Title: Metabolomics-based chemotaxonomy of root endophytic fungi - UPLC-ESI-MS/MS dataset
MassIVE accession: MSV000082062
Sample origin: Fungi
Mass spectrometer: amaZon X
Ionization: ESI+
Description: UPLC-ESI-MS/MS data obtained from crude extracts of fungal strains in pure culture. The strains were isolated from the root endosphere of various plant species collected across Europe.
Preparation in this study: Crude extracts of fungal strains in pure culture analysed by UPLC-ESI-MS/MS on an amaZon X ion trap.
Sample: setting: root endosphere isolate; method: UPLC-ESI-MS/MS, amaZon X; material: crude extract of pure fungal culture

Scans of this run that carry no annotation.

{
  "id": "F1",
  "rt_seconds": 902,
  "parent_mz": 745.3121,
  "peak_list": [[663.3685, 100.0], [664.3161, 34.9], [607.2050, 11.8], [665.3652, 8.4], [664.5482, 6.9], [608.3184, 4.2], [665.0823, 2.0], [662.5279, 2.0]]
}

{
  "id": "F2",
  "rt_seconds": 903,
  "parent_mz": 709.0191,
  "peak_list": [[663.3988, 100.0], [664.3538, 33.0], [607.3621, 32.0], [608.3470, 23.2], [552.2092, 3.1], [551.2750, 2.9], [639.4905, 2.1]]
}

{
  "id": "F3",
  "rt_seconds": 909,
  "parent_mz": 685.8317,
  "peak_list": [[683.3982, 100.0], [346.9642, 64.0], [681.4282, 60.1], [615.3792, 59.6], [546.2417, 52.3], [471.2729, 51.5], [386.9905, 45.9], [669.2260, 42.9], [625.3658, 39.9], [429.0483, 37.9], [403.2571, 36.1], [514.3351, 35.3], [649.3342, 35.3], [430.0002, 33.4], [666.3895, 33.4], [401.0220, 32.2], [348.1469, 29.7], [638.0533, 29.2], [599.2091, 28.6], [395.2091, 28.1], [257.0215, 27.7], [304.8655, 26.4]]
}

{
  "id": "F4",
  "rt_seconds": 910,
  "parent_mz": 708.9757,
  "peak_list": [[663.3923, 100.0], [664.3541, 34.1], [607.3378, 31.5], [608.3534, 18.6], [552.2919, 6.1], [639.4973, 5.8], [551.2296, 4.6]]
}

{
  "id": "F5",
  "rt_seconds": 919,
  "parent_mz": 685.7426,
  "peak_list": [[615.3701, 100.0], [602.3268, 85.0], [347.0214, 82.5], [640.3586, 74.6], [598.1966, 64.0], [574.3994, 59.9], [394.1793, 59.8], [667.4806, 56.4], [597.2704, 55.2], [648.4280, 48.3], [642.2720, 45.3], [585.3033, 45.1], [603.4065, 41.2], [543.2405, 39.4], [524.1782, 39.0], [481.2470, 38.0], [274.7717, 37.5], [683.3643, 37.1], [669.3557, 36.2], [668.3117, 35.2], [641.5540, 33.6], [599.2720, 33.3]]
}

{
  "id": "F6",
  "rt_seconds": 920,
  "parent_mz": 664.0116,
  "peak_list": [[607.2885, 100.0], [551.2018, 81.0], [552.2064, 26.6], [608.3534, 21.2], [496.1078, 16.5], [495.1930, 13.8], [481.0934, 2.3], [581.1679, 2.3], [322.1898, 2.2], [603.3603, 2.2], [661.5721, 2.1], [643.4361, 2.0], [386.0850, 2.0], [561.2731, 2.0]]
}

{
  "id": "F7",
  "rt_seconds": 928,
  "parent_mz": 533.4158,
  "peak_list": [[253.0368, 100.0], [514.9902, 12.6], [250.9906, 10.1], [254.0090, 9.7], [337.0845, 8.2], [515.2327, 7.5], [505.4634, 6.2], [451.1894, 5.8], [362.8655, 4.9], [461.1159, 4.9], [229.9282, 4.5], [531.1156, 4.4], [210.9903, 3.9], [478.3347, 3.9], [388.9286, 3.4], [450.0209, 3.3], [263.0528, 3.1], [449.0187, 3.1], [273.0967, 3.1], [422.9931, 2.9], [507.1172, 2.7], [409.9900, 2.7]]
}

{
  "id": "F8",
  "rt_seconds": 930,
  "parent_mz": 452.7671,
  "peak_list": [[312.2451, 100.0], [313.3079, 28.3], [172.1033, 10.5], [314.2090, 3.7], [435.2632, 3.4], [184.1232, 3.2], [239.0515, 2.7], [433.1470, 2.5], [138.9901, 2.2], [325.0842, 2.0]]
}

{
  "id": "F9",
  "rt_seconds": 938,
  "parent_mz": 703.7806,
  "peak_list": [[569.2654, 100.0], [388.9768, 88.3], [419.0477, 56.8], [701.4973, 38.4], [685.4368, 32.7], [570.2974, 28.3], [659.4719, 16.4], [640.2758, 11.8], [502.9798, 11.7], [437.7303, 10.9], [423.0219, 10.5], [475.1156, 10.2], [665.4606, 9.7], [452.0529, 8.2], [467.0845, 7.2], [495.3465, 7.2], [472.3343, 7.0], [284.8392, 6.9], [619.2938, 6.9], [657.5551, 6.8], [673.5533, 6.6], [373.0218, 6.2]]
}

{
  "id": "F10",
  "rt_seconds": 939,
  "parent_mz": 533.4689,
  "peak_list": [[515.2197, 100.0], [531.2727, 78.7], [487.1654, 32.8], [516.2020, 26.3], [402.7883, 25.7], [253.0315, 25.1], [449.0244, 21.5], [337.2099, 16.7], [250.9906, 16.4], [369.0219, 13.5], [349.1161, 13.5], [513.2249, 13.1], [514.4279, 10.7], [157.0838, 10.1], [342.8041, 10.0], [451.2287, 10.0], [359.1152, 9.7], [490.2090, 8.5], [382.9593, 7.4], [361.0222, 6.5], [278.9279, 6.4], [198.9263, 5.6]]
}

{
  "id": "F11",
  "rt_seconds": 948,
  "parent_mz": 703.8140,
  "peak_list": [[701.4080, 100.0], [569.2524, 71.3], [683.4152, 71.3], [701.6523, 65.8], [533.2239, 61.4], [621.3530, 58.0], [323.3526, 57.9], [421.0843, 53.5], [392.0381, 52.8], [635.3205, 46.2], [411.0531, 40.8], [389.0207, 33.1], [658.1473, 33.1], [399.1469, 33.0], [687.2408, 32.3], [639.9497, 30.3], [503.1619, 29.8], [620.3030, 29.5], [622.2444, 27.8], [660.2720, 25.6], [576.2411, 23.1], [383.8655, 23.0]]
}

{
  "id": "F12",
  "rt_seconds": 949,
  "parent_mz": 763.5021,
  "peak_list": [[621.4113, 100.0], [719.3914, 98.0], [622.4380, 43.3], [720.5317, 19.5], [682.4227, 18.9], [692.3982, 14.5], [696.4761, 13.4], [725.2408, 12.6], [481.1157, 12.0], [681.4116, 11.9], [529.1783, 9.6], [678.7097, 9.3], [555.1470, 8.8], [756.0852, 8.7], [675.5533, 8.3], [680.6194, 8.0], [626.9125, 7.9], [680.2124, 7.9], [470.9909, 7.1], [337.0547, 7.0], [589.2880, 7.0], [559.2661, 7.0]]
}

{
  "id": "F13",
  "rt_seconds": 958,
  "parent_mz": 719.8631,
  "peak_list": [[409.0395, 100.0], [699.3921, 95.6], [682.4280, 94.0], [667.8032, 71.9], [587.2415, 62.9], [575.3660, 50.4], [281.1760, 48.8], [716.4631, 47.4], [637.3725, 44.6], [701.4615, 41.5], [549.1465, 40.2], [295.0843, 39.6], [304.9590, 38.1], [607.4590, 37.9], [591.3540, 35.3], [310.1781, 35.0], [590.2405, 33.8], [521.1777, 32.3], [464.9934, 32.1], [447.2052, 30.4], [714.3951, 29.4], [634.4590, 29.2]]
}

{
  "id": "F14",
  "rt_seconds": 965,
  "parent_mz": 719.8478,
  "peak_list": [[701.8342, 100.0], [673.4593, 95.5], [675.3480, 90.9], [700.5079, 90.6], [603.2759, 81.9], [650.3094, 76.1], [644.5223, 70.1], [651.3798, 66.7], [642.3828, 62.0], [618.3661, 61.2], [671.4222, 60.6], [525.0939, 59.9], [504.0531, 55.8], [393.4283, 46.5], [631.3035, 46.4], [333.0220, 44.6], [571.2410, 42.7], [635.4267, 36.8], [438.1529, 36.0], [681.6779, 35.5], [688.2417, 35.0], [545.3002, 34.5]]
}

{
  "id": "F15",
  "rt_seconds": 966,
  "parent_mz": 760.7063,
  "peak_list": [[681.3767, 100.0], [671.4906, 58.5], [682.4536, 40.6], [672.5177, 37.7], [673.6016, 9.6], [663.4464, 7.2], [758.4083, 6.8], [482.1220, 5.3], [693.2902, 4.7], [258.8711, 4.4], [681.9373, 4.1], [560.8408, 3.8], [743.4346, 3.8], [562.3689, 3.4], [685.5072, 3.4], [655.3963, 3.3], [480.2396, 3.2], [503.1654, 3.1], [482.2824, 3.0], [524.0843, 2.3], [655.5907, 2.3], [684.6184, 2.3]]
}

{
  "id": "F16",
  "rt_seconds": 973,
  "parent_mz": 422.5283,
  "peak_list": [[336.1224, 100.0], [337.1021, 31.7], [134.0319, 16.2], [350.1246, 10.7], [148.0523, 9.1], [322.0295, 6.6], [296.0500, 3.3], [351.0516, 3.2], [378.2437, 3.1], [338.0745, 3.1], [161.9747, 2.7], [323.1162, 2.7], [134.9931, 2.6], [366.1051, 2.5], [148.9925, 2.2]]
}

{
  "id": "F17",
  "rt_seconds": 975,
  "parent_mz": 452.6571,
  "peak_list": [[312.2405, 100.0], [313.1375, 13.9], [310.2000, 11.1], [184.0953, 10.9], [435.0918, 4.0], [311.2337, 3.9], [212.1154, 3.8], [434.3415, 3.6], [286.0844, 3.6], [432.2405, 3.3], [170.1127, 2.8], [255.9811, 2.7], [238.8476, 2.6], [419.0469, 2.6], [374.0841, 2.5], [326.0528, 2.3], [257.0532, 2.1]]
}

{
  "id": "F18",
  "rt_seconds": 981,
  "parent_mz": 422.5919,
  "peak_list": [[336.0971, 100.0], [337.1024, 20.1], [350.1068, 10.4], [148.0766, 8.8], [322.0714, 6.8], [351.0589, 5.8], [134.1089, 5.7], [162.0269, 4.1], [338.1804, 2.5], [365.1078, 2.5], [308.0983, 2.2], [364.0182, 2.0]]
}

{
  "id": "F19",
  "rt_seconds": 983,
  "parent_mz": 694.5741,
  "peak_list": [[666.5099, 100.0], [442.0363, 65.7], [552.2809, 38.8], [667.4512, 34.7], [414.0382, 19.2], [572.3419, 15.6], [443.0132, 15.3], [553.2955, 11.0], [638.3896, 10.2], [571.3494, 9.0], [691.2488, 7.5], [692.3300, 5.7], [639.3498, 5.5], [668.4540, 5.3], [415.0702, 4.2], [691.4172, 3.9], [624.4854, 3.7], [326.0251, 3.3], [573.3430, 3.0], [554.3201, 2.9], [524.1348, 2.9], [299.9466, 2.5]]
}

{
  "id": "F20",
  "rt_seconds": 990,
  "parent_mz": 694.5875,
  "peak_list": [[666.5229, 100.0], [572.3071, 74.8], [442.0460, 70.7], [552.2252, 51.1], [692.2883, 43.4], [667.4895, 41.8], [414.0067, 31.2], [571.3541, 28.1], [553.3401, 22.4], [443.0157, 12.8], [415.1564, 10.4], [299.9091, 8.9], [638.4007, 8.9], [574.4462, 8.9], [573.3665, 7.4], [636.2407, 7.2], [624.4710, 6.6], [624.8714, 6.5], [561.1788, 6.4], [612.0716, 6.1], [500.2094, 5.6], [554.2179, 5.6]]
}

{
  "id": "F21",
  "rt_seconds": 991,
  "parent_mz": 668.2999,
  "peak_list": [[587.3208, 100.0], [586.3306, 66.7], [588.3259, 30.1], [611.7719, 6.7], [666.5676, 5.4], [649.2997, 5.3], [456.2978, 5.1], [287.0596, 4.0], [621.3972, 3.8], [390.8968, 3.6], [656.9407, 3.4], [650.4512, 3.3], [665.4361, 3.2], [606.4597, 3.2], [605.2426, 3.0], [598.1158, 3.0], [375.1800, 2.9], [563.2720, 2.9], [435.2107, 2.6], [609.2423, 2.5], [242.9278, 2.5], [505.1153, 2.4]]
}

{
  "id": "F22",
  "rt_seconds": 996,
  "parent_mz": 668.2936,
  "peak_list": [[587.3898, 100.0], [586.2992, 61.4], [599.3365, 30.6], [588.2646, 30.6], [419.0578, 27.3], [511.2092, 23.5], [358.8728, 20.5], [271.1427, 19.0], [477.1471, 14.9], [302.9279, 13.7], [589.2371, 13.1], [600.3967, 13.0], [440.9189, 11.2], [507.6805, 10.9], [650.3651, 9.2], [428.1464, 9.1], [455.1515, 8.9], [312.0840, 8.9], [376.1155, 8.7], [449.1154, 8.7], [254.9593, 7.4], [346.9589, 7.4]]
}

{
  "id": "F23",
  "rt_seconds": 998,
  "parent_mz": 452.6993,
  "peak_list": [[312.1942, 100.0], [313.2721, 23.2], [310.1042, 10.8], [172.1033, 8.1], [314.2413, 7.2], [184.0819, 5.5], [177.9590, 3.8], [241.3030, 3.5], [186.9906, 3.2], [326.1200, 3.2], [353.1469, 2.8], [436.0845, 2.7], [166.1782, 2.5], [191.1153, 2.3], [248.0529, 2.3], [437.1472, 2.3], [238.9920, 2.3], [316.1157, 2.2], [434.8956, 2.2], [174.0220, 2.2], [249.0845, 2.1], [382.2092, 2.0]]
}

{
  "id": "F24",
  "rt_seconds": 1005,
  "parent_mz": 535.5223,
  "peak_list": [[253.0166, 100.0], [297.0810, 24.9], [440.1479, 15.7], [298.2308, 15.6], [516.1147, 12.9], [518.1736, 12.0], [329.0221, 11.8], [410.0847, 11.0], [451.0532, 10.8], [491.0529, 9.4], [466.9908, 9.2], [297.9270, 9.0], [455.3342, 8.1], [325.3981, 7.5], [253.8971, 6.9], [390.3343, 6.6], [451.9376, 6.2], [351.9601, 5.6], [503.3661, 5.4], [453.3438, 5.1], [296.1660, 4.8], [436.8339, 4.5]]
}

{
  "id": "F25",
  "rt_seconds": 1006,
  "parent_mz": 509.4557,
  "peak_list": [[253.0408, 100.0], [269.1718, 80.7], [268.1613, 35.2], [426.0103, 24.3], [282.9604, 18.9], [226.9769, 18.8], [228.9289, 18.4], [422.9594, 13.9], [491.2676, 12.7], [346.0216, 11.3], [344.0823, 10.6], [310.3031, 9.6], [394.0533, 8.8], [425.4839, 8.2], [299.2057, 8.1], [382.9903, 8.1], [194.9142, 7.7], [226.1785, 7.3], [395.1468, 6.1], [437.2288, 5.5], [439.2713, 5.3], [463.0857, 4.9]]
}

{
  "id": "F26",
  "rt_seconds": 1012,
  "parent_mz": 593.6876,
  "peak_list": [[575.4623, 100.0], [557.3776, 59.5], [539.4619, 19.2], [339.1136, 17.4], [574.2225, 15.1], [576.4414, 12.2], [378.9906, 11.8], [481.1468, 9.7], [509.1830, 9.6], [541.1490, 8.8], [310.1714, 7.3], [558.4600, 6.4], [242.8063, 6.3], [402.9913, 6.1], [403.2458, 6.0], [512.0870, 5.9], [445.1166, 5.9], [302.9285, 5.5], [263.0531, 5.5], [591.1980, 5.5], [390.1156, 5.4], [386.0530, 5.4]]
}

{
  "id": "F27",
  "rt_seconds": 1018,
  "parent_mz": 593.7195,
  "peak_list": [[331.1849, 100.0], [575.5247, 44.0], [226.8921, 37.4], [548.1161, 34.9], [558.4922, 27.6], [559.4026, 25.9], [433.1494, 25.2], [576.1891, 23.7], [574.1575, 22.1], [557.6010, 22.1], [462.0844, 22.0], [576.5248, 18.5], [547.3128, 17.9], [536.2720, 16.9], [558.8721, 16.0], [522.2410, 15.3], [198.8657, 15.0], [447.0218, 14.8], [429.1569, 12.9], [512.0543, 12.3], [509.1092, 12.1], [333.0532, 11.5]]
}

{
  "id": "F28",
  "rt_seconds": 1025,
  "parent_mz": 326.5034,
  "peak_list": [[186.1297, 100.0], [187.1458, 24.3], [184.1153, 10.7], [241.0534, 5.4], [208.9271, 2.5]]
}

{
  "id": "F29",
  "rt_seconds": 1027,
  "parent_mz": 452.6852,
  "peak_list": [[312.2541, 100.0], [368.8258, 26.5], [321.2095, 11.1], [310.0936, 7.2], [238.8976, 6.1], [311.2498, 6.1], [236.0217, 5.1], [407.0577, 4.5], [450.0227, 4.3], [172.0561, 4.2], [148.9902, 4.1], [184.0843, 3.9], [134.0219, 3.7], [313.1777, 3.4], [432.1775, 2.8]]
}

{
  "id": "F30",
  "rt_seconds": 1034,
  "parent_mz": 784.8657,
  "peak_list": [[698.5724, 100.0], [602.4725, 61.2], [700.6727, 56.0], [700.4514, 54.7], [779.6679, 54.3], [504.1785, 52.8], [503.1782, 52.7], [408.2105, 52.4], [721.4260, 50.1], [702.4262, 46.7], [746.5222, 46.4], [766.4532, 43.3], [703.2277, 42.7], [777.4918, 42.5], [654.3702, 42.2], [741.0573, 41.7], [597.4113, 41.6], [753.1796, 41.1], [738.5590, 40.7], [648.4922, 40.3], [224.7823, 39.7], [502.1945, 39.0]]
}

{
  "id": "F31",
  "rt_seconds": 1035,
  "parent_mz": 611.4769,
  "peak_list": [[301.0675, 100.0], [472.8655, 96.6], [464.0541, 86.5], [357.0690, 74.4], [527.9352, 59.0], [593.4285, 51.3], [550.1878, 44.9], [551.2821, 44.2], [528.9584, 43.9], [565.3656, 43.8], [268.8656, 42.3], [527.5645, 42.0], [562.8029, 40.5], [332.1155, 39.8], [563.4039, 38.7], [529.1797, 37.2], [528.5737, 37.1], [390.9279, 36.7], [526.8999, 35.6], [593.9685, 34.3], [529.6545, 34.2], [469.7780, 33.4]]
}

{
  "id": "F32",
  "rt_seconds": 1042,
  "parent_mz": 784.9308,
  "peak_list": [[502.1026, 100.0], [466.9633, 50.5], [504.2267, 39.5], [717.3961, 35.5], [483.2692, 32.8], [597.3657, 28.3], [642.3654, 24.8], [429.1468, 24.2], [503.1996, 23.2], [613.3992, 22.6], [601.3978, 21.9], [765.3278, 21.9], [505.1091, 21.0], [527.3344, 20.7], [764.7445, 20.1], [481.0841, 20.0], [702.5796, 18.2], [718.6199, 17.1], [414.8056, 17.1], [699.3718, 16.7], [723.5311, 16.1], [522.1205, 15.7]]
}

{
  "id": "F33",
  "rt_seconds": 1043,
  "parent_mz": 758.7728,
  "peak_list": [[619.5208, 100.0], [717.4597, 98.0], [711.3572, 96.0], [427.1468, 87.1], [570.0217, 69.3], [699.5220, 66.8], [352.8654, 60.1], [625.5222, 53.6], [605.5215, 51.6], [738.7068, 50.9], [720.7109, 48.0], [374.8972, 44.4], [297.7091, 43.7], [587.4611, 41.3], [575.3567, 40.9], [676.7417, 39.1], [563.4927, 38.0], [722.8653, 37.2], [603.6157, 37.0], [724.4598, 34.4], [272.1469, 33.2], [675.0500, 33.0]]
}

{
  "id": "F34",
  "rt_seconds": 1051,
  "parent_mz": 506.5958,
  "peak_list": [[268.1633, 100.0], [269.2059, 20.8], [266.1584, 14.6], [341.0616, 8.0], [422.8927, 5.8], [223.0219, 4.6], [241.8341, 4.6], [444.9263, 4.4], [341.9316, 3.6], [421.9659, 3.6], [250.1710, 3.6], [489.2757, 3.4], [423.9722, 3.4], [343.8492, 3.4], [423.3456, 3.4], [278.0529, 3.2], [264.1686, 2.9], [339.9594, 2.8], [256.0926, 2.5], [141.9592, 2.5], [421.4616, 2.3], [444.0849, 2.2]]
}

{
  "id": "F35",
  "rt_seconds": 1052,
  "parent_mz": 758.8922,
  "peak_list": [[712.5446, 100.0], [619.4912, 86.9], [740.9731, 64.0], [738.3627, 56.9], [725.0329, 49.0], [673.9921, 41.8], [675.4011, 40.3], [483.0844, 38.0], [739.4532, 35.3], [677.1780, 33.0], [739.6482, 32.9], [621.7739, 31.4], [706.3672, 30.1], [738.4975, 29.0], [417.8359, 28.8], [736.9285, 27.0], [738.9957, 26.2], [575.3038, 25.9], [711.1223, 25.8], [716.1508, 25.3], [710.7794, 25.1], [614.1159, 23.7]]
}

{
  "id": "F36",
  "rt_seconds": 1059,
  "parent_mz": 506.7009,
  "peak_list": [[268.2059, 100.0], [341.9910, 40.0], [269.1307, 36.4], [423.9390, 34.6], [226.8731, 18.4], [424.9889, 17.3], [488.1625, 16.6], [499.3661, 12.9], [344.0499, 11.9], [425.8042, 11.0], [423.2662, 8.1], [343.7399, 7.9], [282.8340, 7.6], [342.9669, 7.2], [266.1475, 6.7], [264.1472, 6.3], [394.2403, 5.6], [256.1782, 5.5], [340.0461, 5.3], [489.1470, 5.1], [208.9591, 4.9], [159.0531, 4.9]]
}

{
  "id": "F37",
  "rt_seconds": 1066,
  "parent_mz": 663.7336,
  "peak_list": [[607.3158, 100.0], [551.2128, 90.5], [495.1141, 23.1], [608.1846, 19.2], [496.1011, 14.5], [552.1555, 14.2], [581.3000, 9.5], [647.2979, 9.2], [633.5958, 7.4], [607.7651, 7.4], [581.0229, 6.2], [621.8091, 6.2], [602.1778, 6.2], [579.1478, 6.0], [333.8828, 6.0], [335.8685, 5.7], [642.0845, 5.6], [643.1512, 5.6], [474.0551, 5.2], [588.2092, 5.0], [549.2428, 4.9], [575.7720, 4.5]]
}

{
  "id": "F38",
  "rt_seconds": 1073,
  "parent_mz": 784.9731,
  "peak_list": [[760.4839, 100.0], [742.6476, 65.9], [753.3040, 56.9], [524.8621, 51.0], [701.0385, 48.7], [702.1628, 46.9], [763.0662, 33.7], [695.9591, 32.7], [325.9285, 32.0], [720.2742, 31.3], [762.7355, 29.0], [675.2403, 28.3], [543.0841, 28.0], [745.5641, 26.4], [764.3839, 25.1], [527.4278, 24.9], [743.3344, 23.3], [527.7152, 23.0], [766.7089, 22.9], [755.3031, 22.2], [700.5258, 21.6], [772.1789, 20.2]]
}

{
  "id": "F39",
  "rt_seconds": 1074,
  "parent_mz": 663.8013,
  "peak_list": [[607.3510, 100.0], [551.2937, 57.1], [608.3168, 25.1], [552.2358, 16.5], [630.1779, 11.9], [321.0536, 11.4], [581.9886, 10.8], [581.0656, 10.1], [334.0040, 8.0], [549.0641, 7.9], [495.1603, 7.2], [626.5233, 7.2], [358.0232, 7.0], [647.3030, 6.6], [552.9594, 5.7], [398.3375, 5.4], [331.9691, 5.4], [379.1467, 5.3], [616.3273, 5.3], [336.9904, 5.2], [334.9493, 5.1], [496.1154, 5.0]]
}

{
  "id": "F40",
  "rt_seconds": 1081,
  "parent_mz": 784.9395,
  "peak_list": [[700.9848, 100.0], [702.3969, 76.9], [737.8355, 69.3], [597.8665, 65.3], [247.9281, 52.3], [740.2925, 46.0], [701.3730, 44.0], [752.1537, 41.6], [707.5218, 39.1], [573.8972, 34.5], [709.4907, 33.6], [539.0836, 30.4], [646.7720, 30.2], [764.3654, 30.0], [511.2404, 27.8], [617.8032, 27.7], [504.1783, 25.9], [619.5535, 25.6], [703.3663, 25.1], [757.8338, 24.5], [523.3973, 24.1], [699.9600, 24.0]]
}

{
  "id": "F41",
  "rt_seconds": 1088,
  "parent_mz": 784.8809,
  "peak_list": [[492.4007, 100.0], [629.1972, 95.7], [713.6785, 80.1], [761.1804, 74.5], [754.3042, 61.9], [574.7413, 57.2], [739.6503, 55.5], [679.8032, 49.6], [497.0237, 48.5], [387.8347, 39.1], [737.0157, 38.1], [724.3976, 37.5], [685.8655, 36.5], [701.0530, 35.7], [739.4350, 35.6], [701.6074, 35.5], [667.9910, 35.4], [523.1794, 32.0], [743.6161, 30.9], [556.5775, 30.3], [702.7715, 29.6], [782.9283, 24.4]]
}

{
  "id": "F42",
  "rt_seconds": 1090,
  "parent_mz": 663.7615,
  "peak_list": [[607.3459, 100.0], [551.1597, 82.1], [608.2755, 46.1], [552.2894, 29.7], [581.1252, 26.2], [495.0210, 22.2], [355.9279, 13.6], [600.1307, 13.5], [496.0294, 12.1], [332.8369, 11.1], [333.9218, 11.1], [221.9905, 10.8], [582.0707, 10.2], [495.2882, 8.5], [603.0345, 8.3], [331.8654, 8.1], [628.0216, 7.6], [290.7100, 7.2], [647.4252, 7.2], [640.2719, 6.7], [617.3972, 6.6], [329.8968, 6.0]]
}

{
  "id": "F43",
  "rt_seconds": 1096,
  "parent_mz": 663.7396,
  "peak_list": [[551.1919, 100.0], [607.3252, 89.5], [552.2063, 51.9], [495.0233, 28.0], [333.9335, 26.7], [608.3030, 25.1], [647.3304, 22.2], [495.1909, 18.6], [623.8019, 14.5], [603.9102, 14.5], [550.0530, 11.5], [496.0883, 11.1], [649.5221, 10.8], [617.9537, 10.6], [534.0544, 10.3], [329.9202, 10.0], [615.6926, 9.9], [581.1044, 9.4], [563.3975, 8.9], [618.3433, 8.5], [495.5642, 8.1], [559.1157, 7.7]]
}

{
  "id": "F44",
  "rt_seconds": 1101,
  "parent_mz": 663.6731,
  "peak_list": [[551.2014, 100.0], [607.2710, 76.2], [495.1917, 41.9], [333.9178, 33.5], [496.0396, 25.0], [608.3269, 18.8], [552.1611, 11.9], [334.8362, 7.4], [542.7098, 6.6], [605.0222, 6.5], [259.9902, 6.3], [384.4087, 6.1], [554.9280, 5.8], [569.9281, 5.6], [582.3665, 5.6], [404.8380, 5.5], [605.9921, 5.5], [625.8063, 5.4], [617.0220, 5.4], [559.2714, 5.3], [483.7729, 5.1], [603.6467, 5.0]]
}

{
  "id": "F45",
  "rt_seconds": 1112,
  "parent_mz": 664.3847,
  "peak_list": [[551.1990, 100.0], [607.2964, 75.9], [333.9606, 38.4], [552.1746, 29.7], [647.2885, 22.3], [560.4915, 21.9], [495.2513, 16.7], [332.9392, 16.4], [331.9710, 10.3], [596.1782, 9.0], [608.3958, 8.8], [591.3027, 8.5], [280.0215, 7.9], [634.2092, 7.6], [381.3345, 7.6], [609.2092, 7.2], [497.0838, 7.2], [600.0848, 7.1], [588.8975, 7.1], [608.0310, 6.8], [563.0049, 6.2], [582.0529, 5.7]]
}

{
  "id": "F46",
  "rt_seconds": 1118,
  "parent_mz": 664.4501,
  "peak_list": [[607.3352, 100.0], [551.2302, 64.2], [552.2678, 22.1], [334.0628, 21.8], [608.3416, 20.5], [576.4264, 12.5], [496.0451, 10.2], [333.7490, 10.0], [644.2404, 8.7], [592.3364, 8.4], [310.9399, 8.4], [603.8342, 8.3], [288.9285, 7.3], [331.9820, 7.3], [253.9593, 7.3], [223.9591, 6.9], [582.9599, 6.4], [621.8654, 6.3], [334.8725, 6.2], [495.2109, 5.8], [647.1794, 5.1], [639.3344, 5.1]]
}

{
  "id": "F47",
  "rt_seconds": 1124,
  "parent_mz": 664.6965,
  "peak_list": [[607.2542, 100.0], [551.1770, 63.1], [552.2502, 44.6], [608.3070, 43.8], [496.0220, 40.9], [333.9744, 38.8], [609.1475, 19.7], [620.3658, 17.3], [334.9786, 17.2], [331.9648, 17.1], [647.2309, 15.9], [335.9501, 15.2], [603.6777, 14.4], [609.3525, 13.0], [646.3343, 12.8], [644.2415, 12.5], [284.0843, 12.0], [618.1554, 11.7], [494.9595, 11.2], [616.9044, 10.6], [550.7719, 10.5], [548.9321, 9.4]]
}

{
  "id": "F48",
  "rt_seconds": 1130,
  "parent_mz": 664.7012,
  "peak_list": [[607.2853, 100.0], [333.9664, 29.8], [551.2495, 28.3], [608.2625, 25.6], [495.0766, 20.1], [334.8902, 17.9], [389.8032, 11.9], [290.8969, 10.9], [552.2655, 9.2], [331.8385, 7.8], [376.4637, 7.5], [261.9281, 7.2], [619.0245, 6.7], [629.1161, 6.5], [570.8032, 6.1], [550.6160, 6.0], [578.0236, 5.9], [237.9523, 5.9], [553.1951, 5.7], [609.3042, 5.4], [606.9472, 4.9], [332.0537, 4.8]]
}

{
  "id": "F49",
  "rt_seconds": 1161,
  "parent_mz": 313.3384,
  "peak_list": [[257.1347, 100.0], [239.0531, 68.0], [137.0531, 62.6], [221.9278, 44.1], [220.9908, 40.6], [219.1106, 19.0], [201.0115, 6.7], [151.0625, 3.3]]
}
